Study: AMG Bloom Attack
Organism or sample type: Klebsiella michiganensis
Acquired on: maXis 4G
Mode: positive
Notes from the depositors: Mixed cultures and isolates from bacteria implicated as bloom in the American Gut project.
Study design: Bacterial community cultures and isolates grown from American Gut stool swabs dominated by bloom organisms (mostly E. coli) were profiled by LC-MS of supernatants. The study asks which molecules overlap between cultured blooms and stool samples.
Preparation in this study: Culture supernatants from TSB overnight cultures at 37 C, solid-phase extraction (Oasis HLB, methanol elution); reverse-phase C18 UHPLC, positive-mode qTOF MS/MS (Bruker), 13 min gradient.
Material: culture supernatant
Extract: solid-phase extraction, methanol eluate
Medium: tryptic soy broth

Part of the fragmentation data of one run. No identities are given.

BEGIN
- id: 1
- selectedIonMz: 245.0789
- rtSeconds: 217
m/z (Th)   Relative %
---------------------
120.0792   100
154.0754   94
215.0271   66
152.0615   58
103.0487   57
163.0953   52
217.1367   51
227.1634   42
243.0497   40
124.0867   39
104.0063   37
197.0690   36
230.9160   36
156.0634   34
181.0966   31
98.0603    30
200.1161   28
END

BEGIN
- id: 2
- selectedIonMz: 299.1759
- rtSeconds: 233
m/z (Th)   Relative %
---------------------
299.1756   100
281.1685   26
253.1666   23
225.1393   12
221.1308   11
160.0967   8
210.1168   8
237.1380   8
239.1636   7
159.0952   6
293.0735   6
190.1205   5
189.1178   5
192.0849   5
203.1202   5
142.0602   5
238.1487   5
145.0523   4
END

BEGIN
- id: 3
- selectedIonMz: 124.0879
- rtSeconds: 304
m/z (Th)   Relative %
---------------------
124.0882   100
83.0619    23
106.0606   20
84.9598    13
119.9631   11
89.9355    11
102.9716   9
END

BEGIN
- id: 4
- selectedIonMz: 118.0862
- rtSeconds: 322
m/z (Th)   Relative %
---------------------
118.0863   100
118.0651   14
116.9721   12
117.9597   12
END

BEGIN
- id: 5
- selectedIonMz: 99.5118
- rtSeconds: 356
m/z (Th)   Relative %
---------------------
97.0086    100
98.0064    15
92.9482    8
END

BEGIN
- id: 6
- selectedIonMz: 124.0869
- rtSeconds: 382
m/z (Th)   Relative %
---------------------
124.0885   100
97.0746    12
95.0470    7
109.9446   7
END

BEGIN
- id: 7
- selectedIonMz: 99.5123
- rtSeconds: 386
m/z (Th)   Relative %
---------------------
97.0089    100
88.0052    27
98.0068    13
88.0240    10
96.0149    7
END

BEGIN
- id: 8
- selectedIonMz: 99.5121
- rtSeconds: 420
m/z (Th)   Relative %
---------------------
97.0092    100
88.0029    48
95.9560    10
END

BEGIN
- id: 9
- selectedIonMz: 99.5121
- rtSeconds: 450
m/z (Th)   Relative %
---------------------
97.0100    100
88.0055    35
99.5136    34
88.5042    11
74.9382    9
END

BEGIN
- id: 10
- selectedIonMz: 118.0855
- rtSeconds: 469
m/z (Th)   Relative %
---------------------
118.0856   100
94.9432    28
END

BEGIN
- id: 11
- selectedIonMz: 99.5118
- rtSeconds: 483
m/z (Th)   Relative %
---------------------
97.0098    100
99.5112    30
END

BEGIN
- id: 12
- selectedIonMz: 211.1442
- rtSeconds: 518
m/z (Th)   Relative %
---------------------
211.1474   100
86.0957    33
98.0620    12
181.1344   11
153.0892   10
113.0577   9
185.1628   9
148.0777   9
END

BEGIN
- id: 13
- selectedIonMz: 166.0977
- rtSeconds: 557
m/z (Th)   Relative %
---------------------
166.1008   100
124.0843   66
83.0570    18
139.1204   14
125.0861   11
148.0919   10
125.0738   9
123.0782   8
136.0878   7
END

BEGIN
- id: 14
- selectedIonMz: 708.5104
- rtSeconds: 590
m/z (Th)   Relative %
---------------------
663.4536   100
664.4581   44
495.2651   35
607.3914   32
439.2035   21
327.0768   20
496.2673   12
551.3271   11
383.1429   10
608.3946   10
665.4571   9
708.5045   8
251.0452   7
440.2088   6
END

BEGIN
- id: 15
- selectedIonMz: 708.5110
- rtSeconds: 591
m/z (Th)   Relative %
---------------------
663.4525   100
664.4572   46
495.2645   42
607.3896   27
439.2030   22
327.0778   21
496.2702   11
551.3273   11
383.1394   10
608.3951   9
708.5106   8
665.4602   8
251.0465   7
440.2069   6
END

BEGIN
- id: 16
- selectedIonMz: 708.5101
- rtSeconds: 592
m/z (Th)   Relative %
---------------------
663.4525   100
664.4563   43
495.2647   42
607.3894   26
439.2030   24
327.0773   17
608.3911   11
496.2680   10
551.3285   9
383.1393   9
665.4613   9
708.5102   9
251.0446   6
440.2064   5
END

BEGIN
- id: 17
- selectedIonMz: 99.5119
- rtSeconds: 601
m/z (Th)   Relative %
---------------------
97.0094    100
88.0045    27
98.0063    10
END

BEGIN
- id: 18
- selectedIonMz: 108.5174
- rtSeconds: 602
m/z (Th)   Relative %
---------------------
96.0080    100
87.0034    69
97.0089    54
106.0138   40
88.0064    22
98.0139    20
105.0136   16
99.0140    9
107.0103   8
100.0140   6
78.0016    5
95.0114    5
101.9426   5
77.0013    4
89.0015    4
END

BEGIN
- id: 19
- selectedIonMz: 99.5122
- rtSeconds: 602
m/z (Th)   Relative %
---------------------
97.0090    100
88.0033    39
87.0044    16
96.0101    12
98.0064    11
92.9497    9
89.0021    4
END

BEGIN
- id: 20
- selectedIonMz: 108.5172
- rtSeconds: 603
m/z (Th)   Relative %
---------------------
87.0033    100
96.0090    84
86.0059    14
88.0049    13
106.0151   12
105.0121   6
78.0007    6
97.0104    6
95.0114    5
END

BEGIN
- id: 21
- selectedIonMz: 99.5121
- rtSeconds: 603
m/z (Th)   Relative %
---------------------
97.0094    100
96.0089    44
88.0054    35
87.0034    26
98.0058    17
97.1221    7
92.9455    5
88.9994    5
77.9985    5
79.0003    4
END

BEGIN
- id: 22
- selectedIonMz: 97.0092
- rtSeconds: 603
m/z (Th)   Relative %
---------------------
87.0046    100
88.0058    12
86.0064    9
97.0109    9
END

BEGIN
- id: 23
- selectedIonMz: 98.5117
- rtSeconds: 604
m/z (Th)   Relative %
---------------------
87.0031    100
96.0089    73
97.0102    34
86.0084    15
77.9981    13
88.0034    13
95.0123    8
89.0036    5
95.9846    5
90.9483    4
END

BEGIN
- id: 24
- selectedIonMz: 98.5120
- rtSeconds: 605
m/z (Th)   Relative %
---------------------
87.0040    100
96.0090    71
97.0086    8
95.0114    6
86.0058    5
END

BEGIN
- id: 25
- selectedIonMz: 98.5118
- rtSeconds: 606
m/z (Th)   Relative %
---------------------
96.0088    100
87.0042    94
97.0100    8
86.0056    8
90.9457    5
77.9982    5
95.0114    4
END

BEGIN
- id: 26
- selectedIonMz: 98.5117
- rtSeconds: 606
m/z (Th)   Relative %
---------------------
96.0087    100
87.0035    85
86.0047    9
97.0081    8
95.0113    5
77.9996    5
END

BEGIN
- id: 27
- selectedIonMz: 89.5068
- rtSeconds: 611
m/z (Th)   Relative %
---------------------
87.0034    100
77.9995    4
END

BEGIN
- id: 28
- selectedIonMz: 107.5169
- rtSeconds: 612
m/z (Th)   Relative %
---------------------
86.0050    100
95.0113    33
87.0035    16
104.0149   16
96.0113    11
105.0132   11
97.0097    10
94.0108    10
104.9892   8
77.9977    7
90.9481    7
97.9498    6
99.9457    6
88.9344    5
END

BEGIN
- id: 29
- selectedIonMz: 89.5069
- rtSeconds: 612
m/z (Th)   Relative %
---------------------
87.0037    100
77.9972    8
86.0066    6
END

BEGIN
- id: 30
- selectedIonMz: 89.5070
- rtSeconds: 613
m/z (Th)   Relative %
---------------------
87.0037    100
86.0055    6
77.9990    5
END

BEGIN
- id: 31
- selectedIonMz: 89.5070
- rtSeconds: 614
m/z (Th)   Relative %
---------------------
87.0042    100
86.0067    5
END

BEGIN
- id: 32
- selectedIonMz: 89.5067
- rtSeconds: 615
m/z (Th)   Relative %
---------------------
87.0036    100
86.0060    8
END

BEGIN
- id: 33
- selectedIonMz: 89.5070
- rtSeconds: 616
m/z (Th)   Relative %
---------------------
87.0040    100
86.0071    4
77.9979    4
END

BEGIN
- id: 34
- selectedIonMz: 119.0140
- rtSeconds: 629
m/z (Th)   Relative %
---------------------
94.9473    100
97.0161    89
114.9801   89
97.9512    68
76.9323    61
78.9817    61
110.9837   45
89.9610    37
90.9421    34
END

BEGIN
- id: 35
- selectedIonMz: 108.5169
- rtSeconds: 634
m/z (Th)   Relative %
---------------------
96.0087    100
87.0028    75
105.0119   10
77.9995    5
106.0127   4
END

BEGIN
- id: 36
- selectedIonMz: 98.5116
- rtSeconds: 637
m/z (Th)   Relative %
---------------------
87.0043    100
96.0089    77
97.0084    15
87.0405    9
86.0068    8
86.9837    7
85.9911    7
90.9501    7
87.9948    6
88.0224    6
95.0088    6
80.0091    5
END

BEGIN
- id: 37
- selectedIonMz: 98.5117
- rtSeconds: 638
m/z (Th)   Relative %
---------------------
96.0087    100
87.0034    94
87.0736    9
82.9980    8
90.9507    7
89.9487    6
END

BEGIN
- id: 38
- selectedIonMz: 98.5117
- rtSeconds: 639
m/z (Th)   Relative %
---------------------
87.0035    100
96.0089    74
86.0075    9
88.0070    6
90.9475    5
END

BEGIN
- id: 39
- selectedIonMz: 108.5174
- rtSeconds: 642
m/z (Th)   Relative %
---------------------
87.0046    100
96.0098    54
95.0120    21
77.9977    16
105.0219   11
98.0159    6
86.0065    6
90.9013    6
END

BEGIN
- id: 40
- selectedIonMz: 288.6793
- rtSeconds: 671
m/z (Th)   Relative %
---------------------
110.0710   100
116.0686   83
251.1519   59
223.1545   57
86.0973    29
178.1345   15
138.0690   14
76.9288    11
202.9001   10
217.1522   10
93.0438    8
117.0698   8
141.1016   8
234.0771   8
243.1233   8
269.0191   8
217.1328   7
179.1333   7
END

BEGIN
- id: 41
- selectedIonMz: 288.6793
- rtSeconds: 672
m/z (Th)   Relative %
---------------------
116.0690   100
110.0694   54
251.1511   46
223.1566   43
86.0915    13
111.0756   10
251.1213   10
252.1492   10
234.1264   9
179.1346   7
178.1362   7
84.9575    6
161.1081   5
173.0106   5
117.0731   5
219.0184   5
138.0733   5
132.9696   5
END

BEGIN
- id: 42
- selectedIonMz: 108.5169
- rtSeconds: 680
m/z (Th)   Relative %
---------------------
96.0086    100
87.0038    79
105.0083   20
78.0007    19
98.0143    15
86.0042    14
95.0173    11
97.0138    8
96.1139    7
END

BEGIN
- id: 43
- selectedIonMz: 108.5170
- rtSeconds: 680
m/z (Th)   Relative %
---------------------
96.0075    100
87.0034    93
105.0149   16
77.9961    15
98.0127    13
104.9949   9
85.9979    8
86.0089    7
82.0275    6
95.0061    6
90.9468    5
END

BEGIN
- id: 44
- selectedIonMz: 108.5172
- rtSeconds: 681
m/z (Th)   Relative %
---------------------
96.0101    100
87.0028    87
86.0038    10
87.0655    10
95.0126    8
82.9910    7
86.9355    5
98.0113    4
END

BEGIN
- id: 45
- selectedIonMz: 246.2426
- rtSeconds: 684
m/z (Th)   Relative %
---------------------
246.2454   100
154.0735   49
98.0629    26
84.0826    19
89.0698    16
208.8827   16
102.0936   13
233.0801   12
163.0281   12
120.0789   11
121.0832   11
149.9397   11
180.9386   11
101.0774   10
105.0331   9
122.0686   9
174.1411   9
131.0486   9
END

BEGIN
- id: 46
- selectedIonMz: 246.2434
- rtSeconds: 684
m/z (Th)   Relative %
---------------------
124.0851   100
98.0576    33
162.9653   28
194.1000   22
168.9665   21
228.2249   21
126.0669   20
106.9455   19
207.0148   19
109.0670   17
172.9790   17
223.9761   17
120.0793   16
200.8876   14
172.0992   13
185.2149   12
217.1362   8
END

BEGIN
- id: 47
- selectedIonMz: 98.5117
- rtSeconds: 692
m/z (Th)   Relative %
---------------------
96.0086    100
87.0035    83
95.8745    10
86.0065    9
END

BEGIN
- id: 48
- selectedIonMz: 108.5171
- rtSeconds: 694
m/z (Th)   Relative %
---------------------
87.0036    100
96.0091    60
105.0163   15
97.0086    9
88.0056    8
90.9056    8
84.0022    8
95.0106    8
98.9497    6
81.0321    6
106.0092   5
END

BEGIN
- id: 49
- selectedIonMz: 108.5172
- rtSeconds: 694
m/z (Th)   Relative %
---------------------
87.0041    100
96.0104    60
95.9776    12
99.0116    8
81.9399    7
END

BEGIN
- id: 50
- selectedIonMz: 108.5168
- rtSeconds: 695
m/z (Th)   Relative %
---------------------
87.0036    100
96.0089    73
86.0046    22
106.0104   11
85.0050    10
98.0109    8
80.0478    7
END

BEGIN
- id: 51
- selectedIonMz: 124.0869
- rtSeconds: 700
m/z (Th)   Relative %
---------------------
124.0898   100
108.9553   20
106.0729   12
114.9608   6
END

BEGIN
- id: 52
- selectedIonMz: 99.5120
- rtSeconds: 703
m/z (Th)   Relative %
---------------------
97.0093    100
87.0012    34
88.0043    29
96.0068    13
END

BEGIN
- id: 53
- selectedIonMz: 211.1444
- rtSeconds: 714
m/z (Th)   Relative %
---------------------
211.1467   100
98.0590    17
86.0931    14
83.0794    12
138.1177   11
183.1282   10
183.1523   9
94.9385    5
END

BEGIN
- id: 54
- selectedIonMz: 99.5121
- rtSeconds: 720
m/z (Th)   Relative %
---------------------
97.0093    100
88.0026    46
98.0064    11
74.9363    6
97.1060    6
END

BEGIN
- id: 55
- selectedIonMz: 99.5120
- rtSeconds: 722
m/z (Th)   Relative %
---------------------
97.0097    100
88.0033    34
98.0109    14
78.9945    7
89.0059    6
87.9802    5
92.9441    5
END

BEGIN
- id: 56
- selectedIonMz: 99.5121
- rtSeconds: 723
m/z (Th)   Relative %
---------------------
97.0091    100
88.0032    22
98.0078    10
78.9967    5
96.0079    4
END

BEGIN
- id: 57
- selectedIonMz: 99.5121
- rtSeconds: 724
m/z (Th)   Relative %
---------------------
97.0089    100
88.0033    45
98.0057    13
96.0120    6
END

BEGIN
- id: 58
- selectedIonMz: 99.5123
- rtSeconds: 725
m/z (Th)   Relative %
---------------------
97.0101    100
98.0087    30
88.0053    29
88.9997    8
79.0000    5
96.0121    5
END

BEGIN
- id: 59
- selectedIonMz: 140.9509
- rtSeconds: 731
m/z (Th)   Relative %
---------------------
140.9510   100
100.0894   14
114.9571   10
END

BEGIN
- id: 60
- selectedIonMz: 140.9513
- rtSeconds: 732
m/z (Th)   Relative %
---------------------
140.9518   100
119.9622   11
118.0030   8
126.9733   7
96.9688    7
114.9509   6
102.9477   6
131.9084   6
114.9824   5
118.9675   5
134.9568   5
103.9461   4
92.9500    4
123.0444   4
116.9664   4
END
